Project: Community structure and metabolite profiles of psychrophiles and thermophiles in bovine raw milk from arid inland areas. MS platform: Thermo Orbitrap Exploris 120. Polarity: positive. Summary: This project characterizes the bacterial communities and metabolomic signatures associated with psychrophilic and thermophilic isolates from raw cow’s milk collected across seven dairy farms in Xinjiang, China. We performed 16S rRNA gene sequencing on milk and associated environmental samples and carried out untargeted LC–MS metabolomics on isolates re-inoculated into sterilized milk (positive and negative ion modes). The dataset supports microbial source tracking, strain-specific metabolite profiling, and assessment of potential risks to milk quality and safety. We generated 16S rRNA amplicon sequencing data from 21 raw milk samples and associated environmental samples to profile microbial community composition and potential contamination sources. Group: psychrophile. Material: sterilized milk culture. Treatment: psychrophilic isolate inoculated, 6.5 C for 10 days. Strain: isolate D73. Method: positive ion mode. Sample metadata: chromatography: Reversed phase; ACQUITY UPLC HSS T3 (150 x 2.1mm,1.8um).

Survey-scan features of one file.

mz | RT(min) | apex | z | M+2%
542.8424 | 5.13 | 6.0e4 | - | -
290.2259 | 5.13 | 5.9e4 | - | -
183.9891 | 5.13 | 4.6e4 | - | -
411.1769 | 5.14 | 1.9e5 | 1 | -
337.1991 | 5.14 | 8.4e4 | - | -
299.1106 | 5.14 | 2.2e5 | 1 | -
184.4857 | 5.14 | 6.2e4 | - | -
308.2954 | 5.14 | 5.7e4 | - | -
379.3253 | 5.15 | 7.2e4 | - | -
130.5335 | 5.15 | 4.3e4 | - | -
651.0081 | 5.15 | 8.7e4 | - | -
110.5186 | 5.15 | 5.4e4 | - | -
464.2835 | 5.15 | 5.2e4 | - | -
248.1628 | 5.15 | 5.0e4 | - | -
215.1259 | 5.15 | 4.8e4 | - | -
323.4930 | 5.15 | 4.7e4 | - | -
456.8184 | 5.15 | 4.5e4 | - | -
133.0286 | 5.16 | 6.6e4 | - | -
356.2777 | 5.16 | 4.7e4 | - | -
384.3092 | 5.16 | 4.6e5 | 1 | -
310.3110 | 5.16 | 9.1e4 | - | -
330.5010 | 5.16 | 6.2e4 | - | -
135.0443 | 5.16 | 4.6e4 | - | -
213.1139 | 5.16 | 4.5e4 | - | -
102.0340 | 5.17 | 3.7e5 | - | -
195.0655 | 5.17 | 3.2e5 | - | -
406.3534 | 5.17 | 2.6e5 | 1 | -
152.9952 | 5.17 | 5.0e4 | - | -
399.1634 | 5.17 | 8.7e4 | - | -
252.1584 | 5.17 | 4.7e4 | - | -
370.3688 | 5.17 | 4.6e4 | - | -
428.3362 | 5.18 | 7.7e4 | - | -
315.4310 | 5.18 | 7.2e4 | - | -
324.4208 | 5.18 | 6.3e4 | - | -
651.2096 | 5.18 | 4.6e4 | - | -
186.2219 | 5.18 | 3.3e5 | 1 | -
240.1963 | 5.18 | 1.0e5 | - | -
360.2329 | 5.18 | 7.0e4 | - | -
258.2069 | 5.18 | 5.9e4 | - | -
664.4580 | 5.18 | 4.6e4 | - | -
560.3452 | 5.19 | 3.4e5 | 1 | 10
224.0921 | 5.19 | 2.0e5 | - | -
582.3273 | 5.19 | 9.0e4 | 1 | -
196.0873 | 5.19 | 6.0e4 | - | -
542.6753 | 5.19 | 7.3e4 | - | -
300.2177 | 5.20 | 6.3e4 | - | -
192.1387 | 5.20 | 4.4e4 | - | -
385.3492 | 5.20 | 4.3e4 | - | -
110.5220 | 5.20 | 3.1e5 | - | -
163.1120 | 5.20 | 1.5e5 | - | -
354.2259 | 5.20 | 8.0e4 | - | -
542.5079 | 5.20 | 7.1e4 | - | -
373.2206 | 5.20 | 4.5e4 | - | -
288.2558 | 5.21 | 2.5e5 | 1 | -
288.2691 | 5.21 | 4.1e5 | 1 | -
391.8354 | 5.21 | 1.9e5 | 2 | -
261.8935 | 5.21 | 5.8e4 | - | -
288.1757 | 5.22 | 1.4e5 | 1 | -
118.5278 | 5.22 | 9.0e4 | - | -
302.1969 | 5.22 | 4.3e4 | - | -
261.5592 | 5.22 | 7.1e4 | - | -
650.8080 | 5.22 | 5.2e4 | - | -
244.2802 | 5.22 | 4.8e4 | - | -
158.1542 | 5.22 | 4.5e4 | - | -
254.2484 | 5.22 | 1.3e5 | 1 | -
330.5008 | 5.22 | 6.6e4 | - | -
200.2014 | 5.22 | 6.2e4 | - | -
283.2749 | 5.23 | 5.7e4 | - | -
354.2659 | 5.23 | 1.1e5 | 1 | -
235.1330 | 5.23 | 8.2e4 | - | -
307.0972 | 5.23 | 5.7e4 | - | -
313.0902 | 5.24 | 2.2e5 | 1 | -
291.1081 | 5.24 | 9.1e4 | - | -
112.5197 | 5.24 | 7.4e4 | - | -
676.4990 | 5.24 | 4.6e4 | - | -
306.2920 | 5.25 | 7.1e4 | - | -
302.2695 | 5.25 | 4.4e5 | 1 | -
279.1784 | 5.25 | 3.2e5 | 1 | -
213.1467 | 5.25 | 9.8e4 | - | -
135.0806 | 5.25 | 6.5e4 | - | -
271.2273 | 5.25 | 6.1e4 | - | -
100.5127 | 5.25 | 5.5e4 | - | -
291.1570 | 5.25 | 4.3e4 | - | -
200.2376 | 5.26 | 3.1e5 | 1 | -
343.2960 | 5.26 | 3.0e5 | 1 | -
786.6018 | 5.26 | 5.6e4 | - | -
193.1221 | 5.26 | 5.6e4 | - | -
262.1807 | 5.26 | 4.4e4 | - | -
310.2717 | 5.26 | 2.3e5 | - | -
354.2984 | 5.26 | 9.7e4 | - | -
330.2499 | 5.26 | 6.2e4 | - | -
137.0459 | 5.26 | 5.8e4 | - | -
297.2433 | 5.26 | 4.7e4 | - | -
151.0968 | 5.26 | 4.4e4 | - | -
428.3375 | 5.27 | 1.0e5 | - | -
331.1917 | 5.27 | 9.9e4 | - | -
100.5129 | 5.27 | 9.6e4 | - | -
163.0756 | 5.27 | 1.2e5 | - | -
207.1747 | 5.27 | 1.2e5 | - | -
394.0367 | 5.27 | 7.7e4 | - | -
687.2017 | 5.27 | 6.9e4 | - | -
110.0228 | 5.27 | 6.6e4 | - | -
714.5076 | 5.27 | 6.3e4 | - | -
273.1681 | 5.27 | 6.2e4 | - | -
496.3408 | 5.27 | 5.5e4 | - | -
693.5255 | 5.27 | 4.6e4 | - | -
574.4921 | 5.27 | 4.6e4 | - | -
258.2430 | 5.28 | 1.2e5 | - | -
101.5088 | 5.28 | 1.1e5 | - | -
331.9167 | 5.28 | 8.9e4 | - | -
370.3686 | 5.28 | 6.2e4 | - | -
261.1103 | 5.28 | 3.2e5 | 1 | -
172.1699 | 5.28 | 1.5e5 | - | -
100.0139 | 5.28 | 8.3e4 | - | -
430.6535 | 5.28 | 6.4e4 | - | -
283.2634 | 5.28 | 4.8e4 | - | -
537.1664 | 5.28 | 4.5e4 | - | -
110.0603 | 5.28 | 4.4e4 | - | -
574.3610 | 5.29 | 1.6e5 | 1 | -
323.7441 | 5.29 | 8.2e4 | - | -
540.2199 | 5.29 | 2.2e5 | - | -
247.1786 | 5.29 | 9.4e4 | - | -
562.2020 | 5.29 | 8.5e4 | - | -
225.1964 | 5.29 | 7.2e4 | - | -
169.9777 | 5.29 | 4.7e4 | - | -
261.1313 | 5.30 | 5.9e4 | - | -
392.2883 | 5.30 | 4.8e4 | - | -
210.1857 | 5.30 | 4.6e5 | 1 | -
552.5077 | 5.30 | 4.9e4 | - | -
207.1364 | 5.31 | 6.7e4 | - | -
225.1319 | 5.31 | 5.5e4 | - | -
262.1809 | 5.31 | 4.3e4 | - | -
330.2501 | 5.32 | 1.1e5 | - | -
583.5597 | 5.32 | 1.5e5 | - | -
847.6996 | 5.32 | 7.9e4 | - | -
318.0434 | 5.32 | 6.1e4 | - | -
350.9363 | 5.33 | 2.1e5 | 3 | -
323.4932 | 5.33 | 1.8e5 | - | -
149.9563 | 5.33 | 1.4e5 | - | -
605.5415 | 5.33 | 1.3e5 | - | -
267.0607 | 5.33 | 1.2e5 | - | -
156.9662 | 5.33 | 9.5e4 | - | -
562.1585 | 5.33 | 7.8e4 | - | -
171.9933 | 5.33 | 7.6e4 | - | -
227.9833 | 5.33 | 5.0e4 | - | -
782.5694 | 5.33 | 4.4e4 | - | -
154.9672 | 5.33 | 7.6e4 | - | -
123.1170 | 5.33 | 4.5e4 | - | -
258.2795 | 5.34 | 3.5e5 | 1 | -
167.1069 | 5.34 | 1.2e5 | - | -
270.2799 | 5.34 | 8.6e4 | - | -
315.4310 | 5.34 | 7.7e4 | - | -
525.9008 | 5.34 | 5.7e4 | - | -
165.9832 | 5.34 | 4.9e4 | - | -
348.3116 | 5.34 | 4.0e5 | - | -
354.2986 | 5.34 | 3.6e5 | 1 | -
561.1550 | 5.34 | 2.3e5 | - | -
323.2424 | 5.34 | 1.9e5 | - | -
339.3739 | 5.34 | 1.1e5 | - | -
430.9882 | 5.34 | 9.0e4 | - | -
358.2288 | 5.34 | 7.4e4 | - | -
202.1806 | 5.34 | 6.9e4 | - | -
847.2998 | 5.34 | 6.8e4 | - | -
237.1488 | 5.34 | 6.0e4 | - | -
129.0911 | 5.34 | 5.5e4 | - | -
236.1438 | 5.34 | 5.0e4 | - | -
328.1210 | 5.35 | 9.3e4 | - | -
118.5277 | 5.35 | 8.5e4 | - | -
147.1171 | 5.35 | 6.6e4 | - | -
226.2533 | 5.35 | 5.7e4 | - | -
229.1803 | 5.35 | 4.3e5 | - | -
119.0138 | 5.35 | 2.3e5 | - | -
369.5997 | 5.35 | 1.0e5 | 3 | -
183.1746 | 5.35 | 8.1e4 | - | -
242.2848 | 5.35 | 7.8e4 | - | -
542.5080 | 5.35 | 7.6e4 | - | -
182.5879 | 5.35 | 7.4e4 | - | -
351.6053 | 5.35 | 7.3e4 | - | -
263.1628 | 5.35 | 7.2e4 | - | -
114.0166 | 5.35 | 7.0e4 | - | -
302.3061 | 5.35 | 6.0e4 | - | -
119.0857 | 5.35 | 5.8e4 | - | -
349.2007 | 5.35 | 5.7e4 | - | -
260.0040 | 5.36 | 1.7e5 | - | -
115.9643 | 5.36 | 1.3e5 | - | -
167.9988 | 5.36 | 8.3e4 | - | -
301.0308 | 5.36 | 8.3e4 | - | -
473.3186 | 5.36 | 7.5e4 | - | -
326.2671 | 5.36 | 7.0e4 | - | -
235.1695 | 5.36 | 5.6e4 | - | -
100.5106 | 5.36 | 3.8e5 | - | -
384.2752 | 5.36 | 2.4e5 | 3 | -
109.1013 | 5.36 | 1.4e5 | - | -
335.0853 | 5.36 | 9.2e4 | - | -
324.3268 | 5.36 | 8.4e4 | - | -
108.0229 | 5.36 | 7.4e4 | - | -
267.1958 | 5.36 | 7.4e4 | - | -
253.1801 | 5.36 | 5.2e4 | - | -
148.9773 | 5.36 | 4.8e4 | - | -
158.1541 | 5.37 | 8.8e4 | - | -
